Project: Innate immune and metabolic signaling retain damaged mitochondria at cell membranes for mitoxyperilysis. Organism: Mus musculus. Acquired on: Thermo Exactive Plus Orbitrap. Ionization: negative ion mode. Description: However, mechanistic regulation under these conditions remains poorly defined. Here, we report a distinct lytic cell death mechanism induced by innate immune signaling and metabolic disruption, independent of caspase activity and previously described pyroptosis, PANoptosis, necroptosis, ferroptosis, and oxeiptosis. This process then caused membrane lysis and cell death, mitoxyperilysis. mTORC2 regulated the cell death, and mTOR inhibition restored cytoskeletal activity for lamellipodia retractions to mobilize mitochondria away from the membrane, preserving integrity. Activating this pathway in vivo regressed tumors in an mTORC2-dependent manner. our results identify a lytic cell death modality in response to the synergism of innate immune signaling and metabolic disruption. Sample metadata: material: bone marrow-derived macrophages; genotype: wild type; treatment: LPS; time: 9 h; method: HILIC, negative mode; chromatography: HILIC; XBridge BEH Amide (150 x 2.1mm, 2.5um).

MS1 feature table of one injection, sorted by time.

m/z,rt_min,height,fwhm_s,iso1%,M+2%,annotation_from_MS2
130.8893,14.13,4.8e6,38,-,-,
128.8923,14.13,4.4e6,38,9,-,
136.8631,14.13,1.6e6,57,-,-,
796.9125,14.17,3.4e6,9,80,-,
195.8108,14.17,2.2e6,12,3,-,
203.0826,14.21,3.3e6,14,9,-,Tryptophan; C11H12N2O2 [M-H]-
94.9250,14.21,2.8e6,33,-,-,
166.8352,14.25,3.3e7,14,-,-,
229.1556,14.25,1.3e7,9,10,-,C11H21N2O3-
146.8669,14.25,3.3e6,31,-,-,
144.8698,14.25,2.8e6,31,-,-,
164.0717,14.29,1.8e7,14,7,-,
291.9445,14.29,1.3e6,14,7,64,
830.9613,14.33,2.0e6,21,98,-,
775.9074,14.40,1.1e7,12,87,-,
293.1504,14.40,1.3e6,12,14,-,
166.8352,14.44,3.6e7,14,-,-,
161.8424,14.44,2.1e7,28,-,-,
159.8454,14.44,1.7e7,28,-,-,
163.8396,14.44,1.2e7,31,-,-,
130.0874,14.44,9.6e6,9,5,-,C6H12NO2-
168.8322,14.44,9.1e6,28,-,-,
256.0592,14.44,1.8e6,12,12,29,
817.9534,14.44,1.8e6,19,83,-,
134.8661,14.44,1.4e6,45,-,-,
166.0179,14.44,1.3e6,14,-,-,
257.9603,14.44,1.1e6,9,-,-,
165.8368,14.48,2.7e6,28,-,-,
263.0969,14.48,1.7e6,12,-,-,
170.8294,14.48,1.2e6,28,-,-,
278.0548,14.52,6.9e6,12,7,28,
108.9020,14.64,1.1e8,12,-,-,
110.8991,14.64,8.4e7,12,-,-,
112.8963,14.64,1.7e7,9,-,-,
332.6968,14.64,9.4e6,12,-,-,
258.7640,14.64,8.9e6,12,-,-,
184.8317,14.64,7.7e6,12,-,-,
334.6940,14.64,7.5e6,12,-,-,
182.8345,14.64,7.1e6,12,-,-,
256.7670,14.64,6.0e6,9,-,-,
330.6997,14.64,4.9e6,12,-,-,
260.7612,14.64,4.8e6,12,-,-,
336.6913,14.64,2.7e6,12,-,-,
482.5589,14.64,2.4e6,12,-,-,
408.6265,14.64,2.3e6,12,-,-,
406.6293,14.64,2.2e6,12,-,-,
556.4925,14.64,1.7e6,12,-,-,
410.6239,14.64,1.2e6,12,-,-,
197.8080,14.68,7.1e7,7,-,-,
195.8111,14.68,5.6e7,7,-,-,
199.8051,14.68,3.3e7,7,-,-,
201.8021,14.68,6.8e6,7,-,-,
193.8156,14.68,2.6e6,7,-,-,
480.5617,14.68,1.9e6,12,-,-,
558.4898,14.68,1.6e6,12,-,-,
484.5561,14.68,1.6e6,12,-,-,
554.4953,14.68,1.3e6,12,-,-,
198.8083,14.68,1.2e6,12,-,-,
162.8396,14.79,3.3e8,47,-,-,
160.8423,14.79,3.1e8,47,-,-,
164.8370,14.79,1.6e8,16,-,-,
166.8353,14.79,3.0e7,12,-,-,
158.8470,14.79,1.9e7,47,-,-,
168.8322,14.79,8.2e6,12,-,-,
132.8679,14.79,7.2e6,104,-,-,
130.0874,14.79,4.3e6,12,5,-,
256.0592,14.79,2.1e6,9,7,29,
215.0328,14.79,2.1e6,9,5,26,
775.9076,14.79,1.4e6,12,91,-,
282.0842,14.83,4.9e6,9,-,-,
318.0610,14.83,3.1e6,9,-,-,
166.0178,14.83,1.7e6,9,-,-,
61.9878,14.83,1.6e6,12,-,-,
75.0084,14.87,1.3e6,14,-,-,
440.6797,14.91,3.3e6,20,-,-,
444.6739,14.95,9.1e6,20,-,-,
500.6351,14.95,8.1e6,20,-,-,
384.7183,14.95,6.9e6,20,-,-,
558.5947,14.95,5.4e6,20,-,-,
680.5052,14.95,2.1e6,18,-,-,
648.5289,14.95,1.8e6,16,-,-,
790.4320,14.95,1.1e6,25,23,-,
328.7567,14.99,1.5e7,20,-,-,
324.7626,14.99,9.7e6,20,-,-,
560.5918,14.99,8.6e6,20,-,-,
330.7537,14.99,6.0e6,20,-,-,
564.5858,14.99,4.0e6,18,-,-,
566.5827,14.99,1.5e6,18,-,-,
332.7506,14.99,1.3e6,20,-,-,
647.5305,15.02,1.5e6,16,-,-,
326.7597,15.10,1.9e7,22,-,-,
156.8778,15.10,1.1e6,20,-,-,
268.8008,15.14,1.1e8,22,-,-,
270.7978,15.14,6.9e7,22,-,-,
266.8038,15.14,6.4e7,22,-,-,
150.8867,15.14,3.9e7,25,-,-,
152.8838,15.14,3.9e7,25,-,-,
210.8424,15.14,2.7e7,25,-,-,
272.7949,15.14,2.2e7,22,-,-,
208.8453,15.14,2.1e7,25,-,-,
154.8809,15.14,1.3e7,22,-,-,
212.8394,15.14,1.3e7,22,-,-,
274.7918,15.14,3.1e6,20,-,-,
214.8364,15.14,2.3e6,20,-,-,
92.9280,15.17,3.1e8,25,-,-,
94.9250,15.17,2.1e8,25,-,-,
96.9221,15.17,3.5e7,25,-,-,
184.8866,15.17,2.2e7,9,1,65,
584.6360,15.17,5.3e6,11,-,-,
468.7182,15.17,4.7e6,11,-,-,
526.6764,15.17,4.2e6,11,-,-,
582.6388,15.17,3.9e6,11,-,-,
586.6330,15.17,3.8e6,11,-,-,
524.6793,15.17,3.2e6,18,-,-,
470.7151,15.17,2.5e6,11,-,-,
642.5956,15.17,1.7e6,18,-,-,
188.8806,15.17,1.7e6,9,-,-,
140.8967,15.17,1.6e6,11,-,-,
588.6300,15.17,1.6e6,11,-,-,
644.5927,15.17,1.4e6,13,-,-,
702.5525,15.17,1.3e6,11,-,-,
700.5554,15.17,1.3e6,13,-,-,
818.4703,15.17,1.1e6,18,-,-,
816.4730,15.17,1.1e6,13,-,-,
292.8454,15.21,4.8e7,11,-,-,
290.8483,15.21,3.7e7,9,-,-,
208.9310,15.21,2.6e7,9,3,29,
294.8425,15.21,2.3e7,11,-,-,
128.0354,15.21,1.3e7,11,4,-,
350.8042,15.21,1.2e7,9,-,-,
185.9940,15.21,1.0e7,11,4,25,
348.8070,15.21,7.2e6,9,-,-,
352.8011,15.21,6.9e6,11,-,-,
466.7212,15.21,5.0e6,11,-,-,
210.0384,15.21,4.4e6,9,-,-,
408.7626,15.21,3.9e6,11,-,-,
296.8393,15.21,3.6e6,9,-,-,
410.7596,15.21,2.8e6,11,-,-,
528.6733,15.21,2.7e6,11,-,-,
464.7241,15.21,2.4e6,11,-,-,
354.7981,15.21,2.3e6,9,-,-,
406.7657,15.21,1.9e6,11,-,-,
580.6419,15.21,1.4e6,18,-,-,
522.6822,15.21,1.4e6,18,-,-,
412.7569,15.21,1.2e6,11,-,-,
206.9355,15.21,1.1e6,9,-,-,
314.8929,15.25,2.8e7,9,4,102,
232.8897,15.25,1.6e7,9,-,-,
234.8868,15.25,1.6e7,9,-,-,
374.8486,15.25,1.5e7,7,-,-,
256.9341,15.25,1.3e7,9,-,-,
232.9754,15.25,1.3e7,20,-,-,
372.8515,15.25,1.1e7,7,-,-,
174.9312,15.25,9.7e6,9,-,-,
398.8931,15.25,8.4e6,9,-,-,
396.8960,15.25,7.9e6,9,-,-,
318.8869,15.25,7.7e6,9,-,-,
258.9311,15.25,7.5e6,9,-,-,
376.8456,15.25,5.5e6,7,-,-,
176.9282,15.25,5.5e6,9,-,-,
236.8837,15.25,4.1e6,9,-,-,
514.8096,15.25,4.1e6,7,-,-,
456.8514,15.25,3.6e6,7,-,-,
400.8901,15.25,2.6e6,9,-,-,
102.9568,15.25,2.4e6,11,-,-,
478.8988,15.25,2.4e6,7,-,-,
480.8957,15.25,2.3e6,7,-,-,
302.8740,15.25,1.2e6,7,-,-,
300.8771,15.25,1.2e6,7,-,-,
116.9726,15.28,1.1e8,11,2,35,
280.9786,15.28,4.4e7,18,5,31,
338.9375,15.28,2.4e7,9,6,66,
198.9757,15.28,2.0e7,13,2,26,
420.9404,15.28,1.7e7,9,8,68,
502.9431,15.28,9.1e6,7,-,-,
584.9469,15.28,7.5e6,7,-,-,
504.9400,15.28,5.8e6,7,-,-,
586.9438,15.28,5.2e6,7,-,-,
215.0328,15.28,3.2e6,16,-,-,
642.9066,15.28,2.0e6,7,-,-,
342.9314,15.28,2.0e6,9,-,-,
348.9662,15.28,1.9e6,9,-,-,
430.9693,15.28,1.6e6,9,-,-,
424.9346,15.28,1.6e6,7,-,-,
171.0276,15.28,1.3e6,22,-,-,
266.9629,15.28,1.1e6,11,-,-,
362.9819,15.32,5.7e7,18,8,34,
444.9849,15.32,3.9e7,18,11,30,
526.9874,15.32,2.2e7,20,13,30,
127.0014,15.32,6.6e6,54,-,-,
230.0467,15.32,1.9e6,13,-,-,
209.0044,15.32,1.3e6,54,-,-,
608.9912,15.36,1.5e7,20,14,30,
690.9968,15.36,1.2e7,20,16,28,
773.0008,15.36,5.5e6,18,24,28,
123.9021,15.36,4.1e6,16,-,-,
132.8679,15.36,3.6e6,16,-,-,
291.0073,15.36,3.1e6,54,7,-,
537.0160,15.36,2.7e6,54,19,-,
125.9003,15.36,2.0e6,16,-,-,
134.8650,15.36,1.8e6,18,-,-,
60.0167,15.36,1.6e6,9,-,-,
454.9402,15.36,1.3e6,18,-,-,
134.8662,15.36,1.1e6,20,-,-,
478.9844,15.40,7.2e6,20,17,15,
373.0106,15.40,4.4e6,34,9,-,
855.0046,15.40,3.7e6,20,29,26,
455.0135,15.40,3.4e6,36,13,-,
396.9816,15.40,3.2e6,27,-,-,
560.9880,15.40,1.1e6,20,18,-,
619.0215,15.43,1.8e6,52,20,-,
701.0253,15.43,1.5e6,50,19,-,
307.0270,15.47,2.6e6,54,9,-,
217.1194,15.51,3.8e6,11,-,-,
299.1225,15.51,1.9e6,9,-,-,
187.1089,15.51,1.7e6,9,-,-,
198.0749,15.58,4.2e7,13,7,1,
116.0718,15.58,2.7e7,13,4,-,
362.0811,15.58,1.1e7,13,11,1,
444.0840,15.58,1.1e7,13,14,2,
526.0866,15.58,8.3e6,13,15,3,
280.0778,15.58,6.5e6,13,7,-,
608.0903,15.58,6.0e6,13,19,4,
690.0960,15.58,4.8e6,13,19,-,
772.1000,15.58,3.2e6,13,19,7,
174.0304,15.58,2.5e6,13,-,-,
201.1246,15.58,1.6e6,9,-,-,
366.0548,15.58,1.5e6,13,15,-,
612.0656,15.58,1.3e6,16,16,-,
448.0578,15.58,1.3e6,18,24,-,
180.0668,15.62,2.2e7,13,6,22,Tyrosine; C9H11NO3 [M-H]-
263.0682,15.62,4.9e6,9,-,-,
262.0695,15.62,4.5e6,16,13,-,
79.9570,15.62,2.1e6,7,-,-,
427.9754,15.62,1.8e6,11,-,-,
591.9818,15.62,1.7e6,11,-,-,
509.9779,15.62,1.6e6,11,-,-,
530.0604,15.62,1.3e6,16,18,-,
284.0515,15.62,1.3e6,16,16,-,
673.9877,15.62,1.3e6,11,21,49,
124.0074,15.66,2.5e8,11,2,6,
206.0105,15.66,6.8e7,11,3,4,
370.0168,15.66,2.3e7,11,7,3,
452.0197,15.66,2.3e7,11,9,4,
534.0222,15.66,1.9e7,11,10,3,
616.0276,15.66,1.7e7,11,14,2,
271.0039,15.66,1.4e7,7,-,-,
698.0315,15.66,1.2e7,11,20,3,
288.0135,15.66,1.2e7,11,-,-,
780.0355,15.66,9.1e6,11,18,-,
181.9661,15.66,6.4e6,11,-,-,
862.0397,15.66,3.7e6,11,22,-,
183.9632,15.66,1.8e6,9,-,-,
125.0068,15.66,1.6e6,9,-,-,
755.9911,15.66,1.5e6,11,-,-,
345.9722,15.66,1.2e6,11,-,-,
181.0719,15.70,9.3e7,9,5,1,C6H14O6 [M-H]-
217.0485,15.70,3.5e6,9,-,-,
60.0166,15.70,1.7e6,16,-,-,
196.0591,15.77,2.4e6,7,-,-,
114.0560,15.77,1.6e6,11,-,-,
215.0329,15.81,1.4e7,23,6,27,
167.0211,15.88,1.3e6,11,-,-,
387.0263,15.96,2.1e8,54,11,2,
469.0292,15.96,1.6e8,54,13,3,
551.0316,15.96,1.3e8,54,14,3,
633.0370,15.96,8.2e7,54,17,4,
715.0410,15.96,6.6e7,50,18,5,
797.0448,15.96,2.1e7,29,21,7,
879.0488,15.96,1.1e7,29,20,7,
141.0170,16.00,5.1e8,59,5,-,
89.0243,16.00,2.5e7,23,3,-,
71.0135,16.00,1.5e7,20,2,-,
101.0244,16.00,9.5e6,23,4,-,
224.0234,16.00,5.7e6,56,-,-,
143.0349,16.00,4.5e6,23,-,-,
172.0363,16.00,3.3e6,9,-,-,
321.0804,16.00,1.4e6,23,-,-,
87.0086,16.00,1.3e6,23,-,-,
179.0562,16.03,3.9e7,23,6,1,
113.0245,16.03,1.2e7,23,4,-,C5H5O3-
119.0350,16.03,9.3e6,20,-,-,
161.0457,16.03,6.9e6,20,5,-,
153.0170,16.03,2.7e6,11,-,-,
239.0772,16.03,2.3e6,23,10,-,
85.0293,16.03,1.9e6,23,-,-,
60.0167,16.03,1.8e6,25,-,-,
131.0350,16.03,1.8e6,23,-,-,
217.1194,16.03,1.5e6,11,-,-,
261.0589,16.03,1.4e6,20,-,-,
149.0456,16.03,1.2e6,23,-,-,
245.0431,16.07,2.6e6,14,-,-,
647.1083,16.19,2.8e7,13,20,4,
811.1161,16.19,1.1e7,13,25,6,
893.1201,16.19,5.8e6,16,24,7,
320.0953,16.19,2.8e6,16,-,-,
623.0642,16.19,1.5e6,13,-,-,
705.0680,16.19,1.3e6,13,-,-,
237.0914,16.22,2.0e9,9,9,4,C8H18N2O4S [M-H]-
319.0946,16.22,6.5e8,9,10,4,
497.1719,16.22,1.8e8,9,15,7,
401.0978,16.22,1.0e8,9,11,3,
483.1006,16.22,8.3e7,13,13,4,
565.1045,16.22,4.5e7,13,17,4,
661.1796,16.22,3.2e7,9,24,6,
579.1757,16.22,2.3e7,9,16,-,
79.9568,16.22,2.1e7,9,-,-,
295.0501,16.22,1.9e7,9,7,28,
743.1835,16.22,1.8e7,9,22,5,
825.1874,16.22,9.0e6,9,25,11,
238.0889,16.22,8.8e6,9,-,-,
839.2606,16.22,8.1e6,9,-,-,
238.0919,16.22,5.9e6,16,-,-,
305.0789,16.22,4.0e6,9,12,-,
79.9561,16.22,3.7e6,9,-,-,
377.0532,16.22,2.9e6,9,-,-,
459.0561,16.22,2.8e6,11,12,38,
541.0588,16.22,2.1e6,13,22,39,
68.3867,16.22,1.2e6,9,-,-,
469.0848,16.22,1.2e6,9,-,-,
729.1123,16.26,1.9e7,13,22,3,
187.1089,16.30,1.2e6,9,-,-,
444.9848,16.37,7.8e6,80,-,-,
526.9873,16.37,6.1e6,46,-,-,
690.9968,16.37,3.4e6,46,-,-,
692.9931,16.37,1.3e6,44,-,-,
855.0050,16.41,1.2e6,41,-,-,
446.9818,16.45,2.5e6,71,-,-,
217.1193,16.45,1.9e6,12,9,-,
299.1224,16.45,1.8e6,12,-,-,
619.0215,16.45,1.7e6,44,-,-,
173.0932,16.45,1.6e6,9,-,-,
362.9818,16.49,9.2e6,46,-,-,
280.9785,16.49,5.2e6,71,-,-,
364.9789,16.49,2.8e6,80,-,-,
282.9755,16.49,1.6e6,73,-,-,
60.0167,16.52,1.9e6,23,-,-,
368.0634,16.56,1.2e6,12,-,-,
387.0263,16.68,2.6e8,98,11,2,
608.9911,16.68,4.5e6,46,-,-,
118.9695,16.68,2.7e6,14,-,-,
455.0136,16.68,2.4e6,46,-,-,
537.0161,16.68,2.0e6,85,-,-,
773.0008,16.68,1.8e6,44,-,-,
838.0480,16.68,1.6e6,35,51,-,
305.0231,16.72,2.4e8,163,9,-,
469.0292,16.72,2.0e8,94,13,3,
551.0316,16.72,1.6e8,83,15,3,
223.0201,16.72,1.1e8,172,6,1,
633.0370,16.72,1.0e8,80,18,4,
715.0410,16.72,8.0e7,44,18,5,
797.0449,16.72,2.5e7,44,22,6,
879.0488,16.72,1.3e7,41,25,-,
190.0156,16.76,5.1e6,12,-,-,
354.0217,16.76,3.2e6,12,-,-,
518.0272,16.76,3.0e6,12,-,-,
600.0311,16.76,2.9e6,12,-,-,
436.0247,16.76,2.6e6,12,-,-,
373.0107,16.76,2.6e6,94,-,-,
682.0367,16.76,2.5e6,12,22,-,
108.0125,16.76,2.4e6,12,-,-,
764.0406,16.76,1.5e6,12,24,-,
272.0186,16.76,1.2e6,12,-,-,
308.0985,16.91,1.6e6,11,11,-,
203.1040,16.91,1.5e6,14,-,-,
285.1067,16.91,1.3e6,9,-,-,
170.0436,16.95,2.0e7,11,5,-,
416.0528,16.95,9.0e6,11,11,-,
334.0497,16.95,8.2e6,9,9,-,
498.0554,16.95,7.5e6,11,13,-,
580.0593,16.95,6.5e6,11,14,4,
662.0631,16.95,4.7e6,11,19,5,
744.0670,16.95,4.1e6,11,23,11,
181.0290,16.95,3.1e6,9,-,-,
252.0464,16.95,3.0e6,11,-,-,
60.0167,16.95,1.9e6,34,-,-,
826.0709,16.95,1.6e6,11,27,-,
219.0986,17.02,2.0e6,7,-,-,
241.0918,17.02,1.5e6,11,-,-,
212.0654,17.06,9.5e7,11,5,-,
88.0403,17.06,3.6e7,14,2,-,
376.0717,17.06,3.1e7,11,10,-,
458.0745,17.06,3.0e7,11,11,1,
540.0770,17.06,2.8e7,11,13,3,
130.0623,17.06,2.7e7,11,4,-,
622.0823,17.06,2.4e7,11,15,3,
704.0864,17.06,1.9e7,11,19,5,
294.0683,17.06,1.8e7,9,7,-,
786.0904,17.06,1.3e7,11,19,6,
283.1135,17.06,7.5e6,9,-,-,
868.0944,17.06,4.4e6,11,27,8,
611.1279,17.06,3.5e6,9,-,-,
693.1315,17.06,3.5e6,9,-,-,
529.1223,17.06,3.1e6,9,-,-,
775.1359,17.06,2.9e6,9,-,-,
447.1198,17.06,2.4e6,9,-,-,
188.0209,17.06,1.8e6,11,-,-,
857.1395,17.06,1.7e6,9,-,-,
319.0945,17.21,3.4e6,12,8,-,
205.0829,17.25,4.7e6,7,-,-,
